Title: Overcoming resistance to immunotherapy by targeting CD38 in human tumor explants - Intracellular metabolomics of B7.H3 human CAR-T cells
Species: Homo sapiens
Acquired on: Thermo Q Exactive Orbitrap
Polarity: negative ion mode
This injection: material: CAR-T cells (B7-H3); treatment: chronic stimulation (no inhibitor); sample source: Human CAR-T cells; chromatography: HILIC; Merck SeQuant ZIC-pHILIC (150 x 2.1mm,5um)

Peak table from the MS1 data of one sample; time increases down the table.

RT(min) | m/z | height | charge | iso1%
9.43 | 322.021 | 1.3e6 | 1 | 9
9.43 | 347.042 | 1.3e6 | 1 | 17
9.43 | 222.043 | 9.1e5 | - | -
9.43 | 278.001 | 9.0e5 | - | -
9.43 | 333.026 | 5.7e5 | - | -
9.43 | 163.113 | 4.3e5 | - | -
9.43 | 346.046 | 3.5e5 | - | -
9.43 | 344.042 | 3.0e5 | - | -
9.43 | 361.021 | 2.6e5 | - | -
9.43 | 125.900 | 2.3e5 | - | -
9.43 | 411.077 | 2.0e5 | - | -
9.43 | 357.026 | 1.9e5 | - | -
9.43 | 211.001 | 1.8e5 | - | -
9.43 | 152.035 | 1.5e5 | - | -
9.43 | 244.046 | 1.5e5 | - | -
9.43 | 136.863 | 1.5e5 | - | -
9.45 | 418.092 | 1.3e6 | 1 | 17
9.45 | 197.006 | 1.0e6 | - | -
9.45 | 253.001 | 9.9e5 | - | -
9.45 | 335.042 | 5.8e5 | - | -
9.45 | 437.019 | 5.2e5 | - | -
9.45 | 325.041 | 3.8e5 | - | -
9.45 | 200.024 | 3.6e5 | - | -
9.45 | 348.061 | 3.3e5 | - | -
9.45 | 345.026 | 3.0e5 | - | -
9.45 | 520.034 | 2.9e5 | - | -
9.45 | 355.979 | 2.7e5 | - | -
9.45 | 429.047 | 2.5e5 | - | -
9.45 | 507.079 | 1.9e5 | - | -
9.45 | 278.051 | 1.8e5 | - | -
9.45 | 151.024 | 1.8e5 | - | -
9.45 | 275.021 | 1.8e5 | - | -
9.45 | 393.012 | 1.7e5 | - | -
9.45 | 395.008 | 1.7e5 | - | -
9.45 | 404.012 | 1.6e5 | - | -
9.45 | 215.004 | 1.5e5 | - | -
9.47 | 356.975 | 8.3e5 | - | -
9.47 | 113.024 | 7.4e5 | - | -
9.47 | 381.024 | 3.1e5 | - | -
9.47 | 471.025 | 2.2e5 | - | -
9.47 | 374.053 | 2.2e5 | - | -
9.47 | 463.015 | 2.2e5 | - | -
9.47 | 571.052 | 1.9e5 | - | -
9.47 | 256.236 | 1.8e5 | - | -
9.49 | 372.030 | 4.6e5 | - | -
9.49 | 350.048 | 4.2e5 | - | -
9.49 | 234.991 | 4.1e5 | - | -
9.49 | 130.087 | 3.2e5 | - | -
9.49 | 395.020 | 2.0e5 | - | -
9.49 | 227.201 | 1.6e5 | - | -
9.49 | 194.991 | 1.5e5 | - | -
9.51 | 349.041 | 6.7e5 | - | -
9.51 | 91.022 | 5.9e5 | - | -
9.51 | 174.998 | 3.1e5 | - | -
9.51 | 157.014 | 2.6e5 | - | -
9.51 | 389.012 | 2.2e5 | - | -
9.51 | 122.975 | 1.8e5 | - | -
9.51 | 277.990 | 1.7e5 | - | -
9.51 | 145.050 | 1.5e5 | - | -
9.53 | 309.046 | 6.4e5 | 1 | 14
9.53 | 175.086 | 5.8e5 | - | -
9.53 | 443.077 | 3.0e5 | - | -
9.53 | 347.025 | 2.9e5 | - | -
9.53 | 336.056 | 2.5e5 | - | -
9.53 | 86.024 | 2.3e5 | - | -
9.53 | 394.062 | 2.2e5 | - | -
9.53 | 366.067 | 2.1e5 | - | -
9.53 | 175.046 | 2.0e5 | - | -
9.53 | 226.035 | 1.5e5 | - | -
9.55 | 385.062 | 9.3e5 | 1 | 17
9.55 | 175.001 | 2.5e5 | - | -
9.55 | 389.033 | 2.0e5 | - | -
9.55 | 175.051 | 1.9e5 | - | -
9.55 | 193.035 | 1.9e5 | - | -
9.55 | 188.056 | 1.7e5 | - | -
9.57 | 237.061 | 1.5e5 | - | -
9.59 | 135.056 | 2.0e5 | - | -
9.61 | 327.046 | 8.9e5 | - | -
9.61 | 80.012 | 2.4e5 | - | -
9.61 | 257.077 | 1.7e5 | - | -
9.63 | 251.040 | 5.9e5 | - | -
9.63 | 255.062 | 3.5e5 | - | -
9.63 | 301.067 | 1.6e5 | - | -
9.63 | 94.977 | 1.6e5 | - | -
9.65 | 275.087 | 2.7e5 | - | -
9.65 | 229.046 | 2.6e5 | - | -
9.65 | 194.045 | 2.5e5 | - | -
9.65 | 298.913 | 2.0e5 | - | -
9.65 | 227.067 | 1.7e5 | - | -
9.65 | 167.046 | 1.6e5 | - | -
9.65 | 185.056 | 1.5e5 | - | -
9.66 | 257.030 | 6.2e5 | 1 | 12
9.66 | 291.071 | 3.1e5 | - | -
9.66 | 170.009 | 2.5e5 | - | -
9.66 | 177.040 | 2.1e5 | - | -
9.66 | 272.088 | 1.6e5 | - | -
9.68 | 153.019 | 1.1e6 | - | -
9.68 | 100.985 | 9.9e5 | - | -
9.68 | 258.920 | 5.4e5 | - | -
9.68 | 328.058 | 3.7e5 | - | -
9.68 | 152.980 | 2.8e5 | - | -
9.68 | 162.960 | 2.5e5 | - | -
9.68 | 276.931 | 2.5e5 | - | -
9.68 | 427.035 | 2.0e5 | - | -
9.68 | 194.939 | 1.5e5 | - | -
9.68 | 90.971 | 1.5e5 | - | -
9.70 | 201.040 | 7.8e5 | - | -
9.70 | 236.987 | 3.7e5 | - | -
9.70 | 289.067 | 2.3e5 | - | -
9.70 | 332.975 | 2.3e5 | - | -
9.70 | 467.067 | 1.8e5 | - | -
9.70 | 344.033 | 1.7e5 | - | -
9.70 | 350.040 | 1.6e5 | - | -
9.70 | 122.967 | 1.5e5 | - | -
9.70 | 228.931 | 1.5e5 | - | -
9.72 | 104.035 | 5.2e5 | - | -
9.72 | 141.019 | 5.1e5 | - | -
9.72 | 435.041 | 2.5e5 | - | -
9.72 | 331.061 | 1.7e5 | - | -
9.72 | 320.991 | 1.6e5 | - | -
9.74 | 108.042 | 1.0e6 | - | -
9.74 | 203.019 | 7.8e5 | - | -
9.74 | 257.924 | 1.7e5 | - | -
9.74 | 248.049 | 1.6e5 | - | -
9.76 | 185.009 | 2.6e5 | - | -
9.76 | 236.030 | 2.2e5 | - | -
9.76 | 305.032 | 1.6e5 | - | -
9.78 | 365.053 | 4.8e5 | - | -
9.78 | 314.965 | 3.4e5 | - | -
9.78 | 212.056 | 1.7e5 | - | -
9.80 | 343.030 | 9.8e5 | - | -
9.80 | 215.019 | 5.7e5 | - | -
9.80 | 295.045 | 4.8e5 | - | -
9.80 | 77.028 | 3.3e5 | - | -
9.80 | 351.037 | 2.7e5 | - | -
9.80 | 349.077 | 2.7e5 | - | -
9.80 | 110.985 | 2.4e5 | - | -
9.80 | 266.998 | 2.4e5 | - | -
9.80 | 259.056 | 2.3e5 | - | -
9.80 | 183.029 | 2.3e5 | - | -
9.80 | 338.073 | 1.7e5 | - | -
9.80 | 505.012 | 1.7e5 | - | -
9.80 | 362.041 | 1.5e5 | - | -
9.80 | 198.040 | 1.5e5 | - | -
9.82 | 391.088 | 6.6e5 | 1 | 19
9.82 | 321.046 | 5.7e5 | - | -
9.82 | 360.055 | 3.3e5 | 1 | 33
9.82 | 344.975 | 3.3e5 | - | -
9.82 | 249.061 | 2.9e5 | - | -
9.82 | 187.024 | 2.8e5 | - | -
9.82 | 299.040 | 2.3e5 | - | -
9.82 | 383.083 | 1.8e5 | - | -
9.82 | 541.120 | 1.8e5 | - | -
9.82 | 292.067 | 1.7e5 | - | -
9.82 | 156.030 | 1.7e5 | - | -
9.82 | 139.003 | 1.6e5 | - | -
9.82 | 287.040 | 1.5e5 | - | -
9.84 | 319.078 | 1.4e6 | - | -
9.84 | 409.098 | 9.7e5 | 1 | 18
9.84 | 151.051 | 4.1e5 | - | -
9.84 | 377.072 | 3.1e5 | - | -
9.84 | 184.001 | 3.1e5 | - | -
9.84 | 510.143 | 2.2e5 | - | -
9.84 | 381.047 | 2.0e5 | - | -
9.84 | 262.056 | 1.8e5 | - | -
9.84 | 293.098 | 1.5e5 | - | -
9.84 | 332.060 | 1.5e5 | - | -
9.84 | 321.082 | 1.5e5 | - | -
9.86 | 134.049 | 8.9e5 | - | -
9.86 | 305.051 | 8.3e5 | 1 | 13
9.86 | 107.066 | 6.9e5 | - | -
9.86 | 321.094 | 6.6e5 | - | -
9.86 | 337.062 | 6.3e5 | - | -
9.86 | 159.041 | 4.9e5 | - | -
9.86 | 151.056 | 4.6e5 | - | -
9.86 | 208.020 | 4.0e5 | - | -
9.86 | 290.051 | 3.9e5 | - | -
9.86 | 320.062 | 3.9e5 | - | -
9.86 | 159.030 | 3.5e5 | - | -
9.86 | 405.067 | 3.3e5 | - | -
9.86 | 250.019 | 3.1e5 | - | -
9.86 | 147.043 | 2.9e5 | - | -
9.86 | 494.175 | 2.9e5 | - | -
9.86 | 211.072 | 2.8e5 | - | -
9.86 | 353.036 | 2.7e5 | - | -
9.86 | 246.061 | 2.4e5 | - | -
9.86 | 163.051 | 2.3e5 | - | -
9.86 | 369.046 | 2.2e5 | - | -
9.86 | 320.010 | 2.2e5 | - | -
9.88 | 182.058 | 8.7e5 | - | -
9.88 | 130.051 | 6.5e5 | - | -
9.88 | 333.046 | 5.2e5 | - | -
9.88 | 181.061 | 4.3e5 | - | -
9.88 | 205.035 | 3.0e5 | - | -
9.88 | 359.043 | 2.7e5 | - | -
9.88 | 343.076 | 2.6e5 | - | -
9.88 | 144.030 | 2.3e5 | - | -
9.88 | 154.027 | 2.2e5 | - | -
9.88 | 241.964 | 1.6e5 | - | -
9.88 | 282.993 | 1.5e5 | - | -
9.90 | 244.058 | 5.7e5 | - | -
9.90 | 216.051 | 3.3e5 | - | -
9.90 | 231.014 | 3.3e5 | - | -
9.90 | 232.046 | 2.1e5 | - | -
9.90 | 257.041 | 1.9e5 | - | -
9.90 | 94.984 | 1.6e5 | - | -
9.94 | 230.078 | 2.7e5 | - | -
9.94 | 233.030 | 2.1e5 | - | -
9.94 | 116.959 | 2.0e5 | - | -
9.96 | 327.046 | 9.1e5 | 1 | 12
9.96 | 189.040 | 5.1e5 | - | -
9.96 | 162.040 | 4.5e5 | - | -
9.96 | 364.985 | 4.2e5 | - | -
9.96 | 210.972 | 2.8e5 | - | -
9.96 | 301.065 | 2.5e5 | - | -
9.96 | 182.009 | 1.6e5 | - | -
9.97 | 558.064 | 9.2e5 | 1 | 20
9.97 | 288.949 | 4.5e5 | - | -
9.97 | 265.056 | 4.4e5 | - | -
9.97 | 194.905 | 3.1e5 | - | -
9.97 | 274.056 | 3.0e5 | - | -
9.97 | 480.183 | 2.9e5 | - | -
9.97 | 336.898 | 2.6e5 | - | -
9.97 | 170.997 | 1.9e5 | - | -
9.97 | 225.051 | 1.9e5 | - | -
9.97 | 387.056 | 1.8e5 | - | -
9.97 | 178.035 | 1.8e5 | - | -
9.97 | 300.049 | 1.6e5 | - | -
9.97 | 289.056 | 1.6e5 | - | -
9.99 | 335.061 | 3.2e5 | - | -
9.99 | 188.067 | 3.1e5 | - | -
9.99 | 363.056 | 1.7e5 | - | -
9.99 | 276.044 | 1.5e5 | - | -
10.01 | 159.022 | 4.3e5 | - | -
10.01 | 292.059 | 3.6e5 | - | -
10.01 | 287.049 | 3.0e5 | - | -
10.03 | 474.146 | 9.7e5 | 1 | 16
10.03 | 154.012 | 6.5e5 | - | -
10.03 | 479.156 | 5.7e5 | - | -
10.03 | 243.048 | 5.1e5 | - | -
10.03 | 88.040 | 4.3e5 | - | -
10.03 | 144.006 | 4.3e5 | - | -
10.03 | 136.037 | 3.1e5 | - | -
10.03 | 373.971 | 2.0e5 | - | -
10.03 | 334.125 | 1.9e5 | - | -
10.03 | 153.030 | 1.6e5 | - | -
10.05 | 212.020 | 4.5e5 | - | -
10.05 | 193.061 | 2.8e5 | - | -
10.05 | 213.001 | 2.2e5 | - | -
10.05 | 92.047 | 1.9e5 | - | -
10.05 | 161.028 | 1.7e5 | - | -
10.05 | 374.053 | 1.5e5 | - | -
10.07 | 477.068 | 2.5e5 | - | -
10.07 | 324.086 | 2.4e5 | - | -
10.07 | 407.083 | 2.3e5 | - | -
10.07 | 326.960 | 1.9e5 | - | -
10.07 | 342.960 | 1.7e5 | - | -
10.07 | 118.051 | 1.6e5 | - | -
10.09 | 363.033 | 1.2e6 | 1 | 13
10.09 | 221.066 | 9.5e5 | - | -
10.09 | 283.066 | 3.0e5 | - | -
10.09 | 192.988 | 2.5e5 | - | -
10.09 | 459.007 | 2.5e5 | - | -
10.09 | 360.037 | 1.6e5 | - | -
10.09 | 239.139 | 1.5e5 | - | -
10.09 | 212.962 | 1.5e5 | - | -
10.11 | 346.055 | 4.3e5 | 1 | 34
10.11 | 248.983 | 3.4e5 | - | -
10.11 | 513.122 | 3.3e5 | - | -
10.11 | 243.025 | 2.4e5 | - | -
10.11 | 164.048 | 2.3e5 | - | -
10.11 | 466.001 | 2.1e5 | - | -
10.11 | 306.063 | 2.1e5 | - | -
10.11 | 78.959 | 1.9e5 | - | -
10.11 | 335.090 | 1.8e5 | - | -
10.11 | 453.088 | 1.6e5 | - | -
10.11 | 423.078 | 1.6e5 | - | -
10.13 | 161.045 | 1.4e6 | 1 | 7
10.13 | 247.093 | 7.8e5 | 1 | 13
10.13 | 259.056 | 7.8e5 | - | -
10.13 | 514.157 | 6.0e5 | 1 | 20
10.13 | 179.056 | 4.9e5 | - | -
10.13 | 358.051 | 4.4e5 | - | -
10.13 | 102.019 | 4.1e5 | - | -
10.13 | 336.071 | 3.8e5 | - | -
10.13 | 291.035 | 3.4e5 | - | -
10.13 | 271.104 | 3.0e5 | - | -
10.13 | 143.035 | 2.9e5 | - | -
10.13 | 448.003 | 2.8e5 | - | -
10.13 | 319.030 | 2.7e5 | - | -
10.13 | 502.140 | 2.6e5 | - | -
10.13 | 333.074 | 2.3e5 | - | -
10.13 | 221.030 | 2.2e5 | - | -
10.13 | 350.053 | 1.9e5 | - | -
10.13 | 513.161 | 1.7e5 | - | -
10.13 | 261.024 | 1.6e5 | - | -
10.13 | 320.081 | 1.6e5 | - | -
10.13 | 352.069 | 1.5e5 | - | -
10.13 | 344.055 | 1.5e5 | - | -
10.15 | 336.109 | 1.2e6 | - | -
10.15 | 127.999 | 8.3e5 | - | -
10.15 | 395.063 | 6.4e5 | - | -
10.15 | 381.030 | 3.8e5 | - | -
10.15 | 289.020 | 3.3e5 | - | -
10.15 | 377.085 | 2.2e5 | - | -
10.15 | 613.070 | 1.7e5 | - | -
10.15 | 94.978 | 1.5e5 | - | -
10.17 | 164.049 | 3.4e5 | - | -
10.17 | 461.074 | 2.2e5 | - | -
10.17 | 338.090 | 1.7e5 | - | -
10.17 | 100.988 | 1.6e5 | - | -
10.19 | 346.007 | 1.3e6 | 1 | 12
10.19 | 256.046 | 7.5e5 | 1 | 13
10.19 | 338.021 | 5.3e5 | - | -
10.19 | 199.024 | 4.3e5 | - | -
10.19 | 442.962 | 3.5e5 | - | -
10.19 | 302.051 | 3.5e5 | - | -
10.19 | 291.082 | 2.9e5 | - | -
10.19 | 307.030 | 2.7e5 | - | -
10.19 | 248.038 | 1.9e5 | - | -
10.21 | 551.145 | 3.5e5 | - | -
10.21 | 487.099 | 3.3e5 | - | -
10.21 | 345.011 | 3.0e5 | - | -
10.21 | 181.014 | 2.0e5 | - | -
10.21 | 375.056 | 1.6e5 | - | -
10.21 | 310.077 | 1.6e5 | - | -
10.21 | 455.075 | 1.5e5 | - | -
10.23 | 329.120 | 4.2e5 | - | -
10.23 | 202.012 | 3.2e5 | - | -
10.23 | 164.050 | 3.2e5 | - | -
10.23 | 367.076 | 2.9e5 | - | -
10.23 | 227.019 | 2.8e5 | - | -
10.23 | 226.030 | 2.8e5 | - | -
10.23 | 279.083 | 2.6e5 | - | -
10.23 | 166.998 | 2.6e5 | - | -
10.23 | 469.083 | 2.3e5 | - | -
10.23 | 191.010 | 1.9e5 | - | -
10.23 | 433.062 | 1.5e5 | - | -
10.25 | 538.147 | 3.9e5 | 1 | 22
10.25 | 189.051 | 2.7e5 | - | -
10.25 | 389.057 | 2.0e5 | - | -
10.25 | 290.011 | 1.5e5 | - | -
10.26 | 267.033 | 5.6e5 | - | -
10.26 | 373.084 | 3.6e5 | - | -
10.26 | 359.087 | 2.0e5 | - | -
10.26 | 226.035 | 1.7e5 | - | -
10.28 | 363.072 | 9.4e5 | - | -
10.28 | 74.025 | 4.9e5 | - | -
10.28 | 202.035 | 4.7e5 | - | -
10.28 | 190.052 | 4.1e5 | - | -
10.28 | 371.046 | 3.9e5 | - | -
10.28 | 98.024 | 3.3e5 | - | -
10.28 | 193.035 | 2.6e5 | - | -
10.28 | 565.111 | 2.2e5 | - | -
10.28 | 381.068 | 2.1e5 | - | -
10.28 | 94.984 | 1.8e5 | - | -
10.28 | 165.053 | 1.8e5 | - | -
10.28 | 368.062 | 1.8e5 | - | -
10.28 | 155.035 | 1.6e5 | - | -
10.28 | 185.045 | 1.5e5 | - | -
10.30 | 301.067 | 8.9e5 | 1 | 20
10.30 | 316.064 | 6.4e5 | - | -
10.30 | 396.076 | 3.9e5 | - | -
10.30 | 355.051 | 3.7e5 | - | -
10.30 | 298.054 | 1.9e5 | - | -
10.30 | 613.141 | 1.6e5 | - | -
10.32 | 219.050 | 1.0e6 | - | -
10.32 | 378.065 | 8.4e5 | 1 | 15
10.32 | 196.025 | 3.9e5 | - | -
10.32 | 428.065 | 2.1e5 | - | -
10.32 | 318.093 | 2.0e5 | - | -
10.32 | 303.035 | 2.0e5 | - | -
10.32 | 279.035 | 1.9e5 | - | -
10.32 | 284.973 | 1.5e5 | - | -
10.34 | 228.051 | 8.6e5 | 1 | 14
10.34 | 96.977 | 7.5e5 | - | -
10.34 | 381.083 | 6.0e5 | - | -
10.34 | 339.056 | 4.2e5 | 1 | 16
10.34 | 302.533 | 3.0e5 | - | -
10.34 | 411.077 | 1.9e5 | - | -
10.36 | 246.109 | 3.5e5 | - | -
10.36 | 446.074 | 2.9e5 | - | -
10.36 | 340.026 | 2.8e5 | - | -
10.36 | 400.046 | 1.8e5 | - | -
10.38 | 147.023 | 3.2e5 | - | -
10.38 | 361.017 | 2.8e5 | - | -
10.38 | 231.050 | 2.0e5 | - | -
10.42 | 366.989 | 2.8e5 | - | -
10.42 | 317.050 | 2.1e5 | - | -
10.42 | 418.043 | 2.0e5 | - | -
10.44 | 129.014 | 2.3e5 | - | -
10.44 | 327.046 | 1.5e5 | - | -
10.44 | 364.041 | 1.5e5 | - | -
10.46 | 439.012 | 3.6e5 | - | -
10.46 | 80.965 | 2.9e5 | - | -
10.46 | 181.061 | 2.4e5 | - | -
10.46 | 164.980 | 2.1e5 | - | -
10.46 | 421.002 | 2.0e5 | - | -
10.46 | 125.900 | 2.0e5 | - | -
10.46 | 151.001 | 1.6e5 | - | -
